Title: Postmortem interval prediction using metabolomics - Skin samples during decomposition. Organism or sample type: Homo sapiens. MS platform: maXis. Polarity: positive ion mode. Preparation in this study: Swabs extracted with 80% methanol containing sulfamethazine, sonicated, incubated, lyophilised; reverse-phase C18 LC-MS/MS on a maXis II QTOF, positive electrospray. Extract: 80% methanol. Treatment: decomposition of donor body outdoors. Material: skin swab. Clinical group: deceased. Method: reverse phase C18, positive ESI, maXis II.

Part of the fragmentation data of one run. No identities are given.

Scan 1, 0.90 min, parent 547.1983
abundant [30-100%]:
337.103
less abundant [5-30%]:
233.078,338.107
low abundance [0-5%]:
253.022,261.052,261.107,285.024,307.092,309.154,338.059,363.128,367.166,400.084,545.272

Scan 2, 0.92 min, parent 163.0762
abundant [30-100%]:
105.036
less abundant [5-30%]:
119.049,127.118

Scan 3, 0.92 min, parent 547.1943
abundant [30-100%]:
337.103
less abundant [5-30%]:
233.026,233.081,338.106,339.093
low abundance [0-5%]:
157.083,271.065,283.036,336.998,337.029,338.041,503.093,527.089

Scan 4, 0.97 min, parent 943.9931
abundant [30-100%]:
943.983
less abundant [5-30%]:
308.029,320.105,323.098,348.930,354.938,427.976,461.143,584.512,698.651,798.998,801.769,942.018
low abundance [0-5%]:
388.178

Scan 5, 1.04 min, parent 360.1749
abundant [30-100%]:
163.075,164.077
less abundant [5-30%]:
105.028,163.041,164.039,215.161,311.099,321.215,339.213,340.205,344.152
low abundance [0-5%]:
225.055,231.048,301.045

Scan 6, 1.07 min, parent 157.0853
abundant [30-100%]:
157.082
less abundant [5-30%]:
115.997,125.001,139.080,139.114,142.969,151.029

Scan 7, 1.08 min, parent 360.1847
abundant [30-100%]:
163.074
less abundant [5-30%]:
164.049,164.085,165.060,212.126,225.094,233.073,235.046,250.069,322.064,343.141,343.163

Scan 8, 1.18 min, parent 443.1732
abundant [30-100%]:
233.047,233.076,234.074
less abundant [5-30%]:
150.068,163.066,225.051,247.262,283.131,295.044,315.036,347.160,397.210,399.077,401.110

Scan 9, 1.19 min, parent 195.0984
abundant [30-100%]:
195.102
less abundant [5-30%]:
99.029,177.063

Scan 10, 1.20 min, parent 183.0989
abundant [30-100%]:
183.096
less abundant [5-30%]:
141.961,159.945,159.972,165.093,167.000,167.066,177.981

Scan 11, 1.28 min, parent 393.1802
abundant [30-100%]:
233.077
less abundant [5-30%]:
150.019,167.016,167.036,167.110,183.105,207.048,234.076,325.207,337.105,350.969,368.250,391.123,391.314

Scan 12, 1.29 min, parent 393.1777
abundant [30-100%]:
183.097,233.074
less abundant [5-30%]:
105.009,175.024,184.087,205.076,221.119,234.043,234.084,235.003,261.093,297.033,327.209
low abundance [0-5%]:
232.055

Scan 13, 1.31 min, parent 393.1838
abundant [30-100%]:
233.078
less abundant [5-30%]:
165.052,183.069,183.095,195.120,209.129,232.998,233.027,234.081,252.945,347.186,348.992,355.195,375.158

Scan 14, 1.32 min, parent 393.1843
abundant [30-100%]:
233.077
less abundant [5-30%]:
184.103,217.081,233.000,233.040,234.065,234.088,235.108,253.057,261.059,261.108,262.094,337.118,341.158

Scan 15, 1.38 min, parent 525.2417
abundant [30-100%]:
365.137,366.137
less abundant [5-30%]:
183.053,337.104,365.070
low abundance [0-5%]:
199.061,213.120,243.117,285.057,338.111,342.047,361.250,387.058,481.338

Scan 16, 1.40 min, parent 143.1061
abundant [30-100%]:
107.083,125.100,143.105
less abundant [5-30%]:
97.070,125.939

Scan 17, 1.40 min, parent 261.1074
abundant [30-100%]:
261.107
low abundance [0-5%]:
130.052,143.107,175.110,199.147,224.923,232.018,239.077,242.175,244.035,259.147

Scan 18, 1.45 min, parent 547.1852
abundant [30-100%]:
337.106
less abundant [5-30%]:
233.079,337.056,338.109
low abundance [0-5%]:
233.041,234.078,331.218,336.914,338.062,339.102,340.071,365.149,385.101,407.137

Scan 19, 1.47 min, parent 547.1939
abundant [30-100%]:
337.103
less abundant [5-30%]:
233.076,338.085,338.117,339.110
low abundance [0-5%]:
178.969,234.063,257.007,270.075,274.045,337.017,339.064,387.121,392.822

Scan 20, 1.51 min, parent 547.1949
abundant [30-100%]:
337.104
less abundant [5-30%]:
233.076,338.108,339.114
low abundance [0-5%]:
163.063,164.920,197.011,231.081,234.058,267.056,338.071,339.004,371.087,379.082

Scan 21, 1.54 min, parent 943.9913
abundant [30-100%]:
943.991
less abundant [5-30%]:
227.887,304.997,337.102,389.673,398.777,565.993,678.980,684.066
low abundance [0-5%]:
513.044,931.823

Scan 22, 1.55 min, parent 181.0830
abundant [30-100%]:
181.085
less abundant [5-30%]:
173.052
low abundance [0-5%]:
135.119,139.954

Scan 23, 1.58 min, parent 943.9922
abundant [30-100%]:
943.989
less abundant [5-30%]:
301.213,310.930,365.062,420.913,483.918,499.069,501.182,589.881,639.283,663.362,677.970,782.173,925.779

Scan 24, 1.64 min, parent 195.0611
abundant [30-100%]:
195.060
less abundant [5-30%]:
105.035,107.066,136.084

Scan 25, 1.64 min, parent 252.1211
abundant [30-100%]:
252.123
less abundant [5-30%]:
105.049,105.067,111.118,117.071,127.008,127.081,188.107,206.123,207.061,207.113,207.943,213.000

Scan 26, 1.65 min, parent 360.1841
abundant [30-100%]:
163.076
less abundant [5-30%]:
105.032,164.008,164.083,181.086,215.021,215.054,233.061,241.004,245.010,285.173,299.104,339.227,360.187

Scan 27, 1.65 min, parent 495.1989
abundant [30-100%]:
337.106,338.107
less abundant [5-30%]:
97.022,181.092,195.068,233.074,301.061,325.196,333.142,336.175,337.176,338.054,351.960,389.397

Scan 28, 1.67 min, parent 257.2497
abundant [30-100%]:
105.032,195.168,239.152,257.246
less abundant [5-30%]:
118.103,125.076,170.979,178.112,197.082,229.038,233.064,239.057,239.103,239.131

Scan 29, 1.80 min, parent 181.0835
abundant [30-100%]:
181.083
less abundant [5-30%]:
105.034,121.059,122.065,123.052,139.147,141.962,157.966,159.970,163.145,173.008,177.976
low abundance [0-5%]:
164.007,171.036

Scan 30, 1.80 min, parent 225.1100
abundant [30-100%]:
225.111
less abundant [5-30%]:
109.035,169.071,197.145,207.091
low abundance [0-5%]:
125.091

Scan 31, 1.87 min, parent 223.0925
abundant [30-100%]:
223.090
low abundance [0-5%]:
180.062,201.046

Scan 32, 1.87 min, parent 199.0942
abundant [30-100%]:
199.091
less abundant [5-30%]:
95.089,105.033,135.096,179.001,181.124,183.100

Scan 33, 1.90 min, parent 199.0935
abundant [30-100%]:
199.094
less abundant [5-30%]:
105.036,109.064,176.015,181.080,183.100,183.146
low abundance [0-5%]:
95.042

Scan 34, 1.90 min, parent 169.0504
abundant [30-100%]:
133.013,141.054,142.061,147.049,149.146,154.035
less abundant [5-30%]:
142.934

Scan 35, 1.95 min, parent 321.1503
abundant [30-100%]:
303.141,321.152
less abundant [5-30%]:
223.128,237.116,276.086,279.223,295.089,297.065,303.114,304.138,319.094,319.226
low abundance [0-5%]:
197.001,280.063

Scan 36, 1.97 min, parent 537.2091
abundant [30-100%]:
337.104
less abundant [5-30%]:
223.090,225.112,337.048,338.107
low abundance [0-5%]:
267.048,303.049,326.187,338.062,339.097,365.139,386.075,435.134,503.280

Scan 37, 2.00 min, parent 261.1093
abundant [30-100%]:
261.108
less abundant [5-30%]:
139.040,181.070
low abundance [0-5%]:
105.028,167.104,175.092,181.158,185.098,231.063,243.090,247.089,251.059,258.051

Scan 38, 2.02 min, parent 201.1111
abundant [30-100%]:
201.108
less abundant [5-30%]:
99.047,139.082,183.106,183.141
low abundance [0-5%]:
165.091

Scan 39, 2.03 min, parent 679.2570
abundant [30-100%]:
337.105,365.133
less abundant [5-30%]:
338.103,366.139
low abundance [0-5%]:
337.008,339.105,365.051,367.116,367.140,467.187

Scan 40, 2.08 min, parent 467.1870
abundant [30-100%]:
467.186
less abundant [5-30%]:
305.138
low abundance [0-5%]:
163.077,170.043,267.112,267.149,287.075,309.131,315.026,321.103,337.080,365.085,449.183,465.295

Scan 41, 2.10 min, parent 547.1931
abundant [30-100%]:
337.105
less abundant [5-30%]:
233.080,303.064,338.104
low abundance [0-5%]:
115.962,149.057,163.037,227.126,233.045,234.089,309.086,339.108,365.152,443.125

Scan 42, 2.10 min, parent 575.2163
abundant [30-100%]:
337.103,365.132,366.141
less abundant [5-30%]:
211.082,233.007,233.072,261.107,262.111,301.126,312.109,338.099,364.943,367.126,411.089

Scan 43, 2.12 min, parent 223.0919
abundant [30-100%]:
223.093
less abundant [5-30%]:
83.088,161.102,186.882,193.049

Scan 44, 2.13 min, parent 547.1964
abundant [30-100%]:
337.103
less abundant [5-30%]:
233.075,338.113
low abundance [0-5%]:
163.070,188.062,232.972,233.030,234.079,303.081,338.063,339.108,365.118,369.170,455.097

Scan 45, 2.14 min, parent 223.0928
abundant [30-100%]:
223.093
less abundant [5-30%]:
95.081,133.091,136.117,157.968,177.087,187.027,189.111,206.137

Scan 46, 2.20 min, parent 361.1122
abundant [30-100%]:
163.071,164.076,181.053
less abundant [5-30%]:
105.033,167.067,168.986,170.017,173.063,198.110,213.035,261.111,313.044,337.140,359.210

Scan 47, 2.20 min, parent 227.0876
abundant [30-100%]:
84.039,100.053,105.028,112.009,149.064,149.132,153.099,166.052,169.042,209.113,210.087,211.076,211.096,211.122

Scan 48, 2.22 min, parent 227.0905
abundant [30-100%]:
227.088
less abundant [5-30%]:
83.051,147.113,149.086,165.093,167.061,168.848,178.047,181.083,182.966,195.061,208.139,209.083,209.136

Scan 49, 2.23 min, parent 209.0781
abundant [30-100%]:
209.076
less abundant [5-30%]:
105.051,178.065,194.056
low abundance [0-5%]:
105.036,149.041,149.059,163.032,166.054,167.025,179.026,191.108

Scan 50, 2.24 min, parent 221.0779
abundant [30-100%]:
113.103,168.985,181.115,191.034,202.080,203.072,215.031

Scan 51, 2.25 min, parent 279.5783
abundant [30-100%]:
105.071,126.976,185.084,187.071,192.080,197.085,202.991,209.074,223.051,233.113,235.106,244.028,263.088,277.072

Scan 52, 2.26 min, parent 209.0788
abundant [30-100%]:
149.057,209.075
less abundant [5-30%]:
83.054,125.925,149.037,151.139,164.038,177.061,181.118,190.078,191.110,191.119,193.105,194.049

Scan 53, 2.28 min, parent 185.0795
abundant [30-100%]:
154.063,185.077
less abundant [5-30%]:
116.969,137.003,138.898,141.006,153.043,155.064,167.109

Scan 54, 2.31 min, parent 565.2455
abundant [30-100%]:
251.128
less abundant [5-30%]:
251.066,252.129,253.139,303.085,337.107,338.106,435.136
low abundance [0-5%]:
165.011,179.036,296.084,311.241,365.126,387.097

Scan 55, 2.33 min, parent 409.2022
abundant [30-100%]:
391.196,409.199
less abundant [5-30%]:
120.083,233.041,239.074,339.172,339.230,340.227,365.156,391.144,392.185,407.186
low abundance [0-5%]:
195.066,227.122

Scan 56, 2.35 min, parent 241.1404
abundant [30-100%]:
241.140
less abundant [5-30%]:
99.039,107.088,111.076,128.030,137.093,155.020,162.097,165.088,177.090,181.122,183.056,223.118
low abundance [0-5%]:
141.091

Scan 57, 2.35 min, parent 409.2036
abundant [30-100%]:
391.199,409.205
less abundant [5-30%]:
149.067,185.079,232.107,233.067,251.116,321.148,339.222,347.200,391.164,392.196,407.147,407.180

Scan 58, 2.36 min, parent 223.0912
abundant [30-100%]:
119.086,184.067,205.121,223.089
less abundant [5-30%]:
121.038,187.106,205.049,205.069,207.095
low abundance [0-5%]:
167.159

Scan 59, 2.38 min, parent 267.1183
abundant [30-100%]:
97.106,143.074,149.065,159.083,165.026,169.125,202.860,209.083,227.013,229.055,231.180,235.172,261.068,265.148

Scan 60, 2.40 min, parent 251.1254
abundant [30-100%]:
251.121
less abundant [5-30%]:
95.048,138.094,169.011,207.105,208.098,211.100,215.020,215.109,221.077,233.177,234.155,243.053,249.008
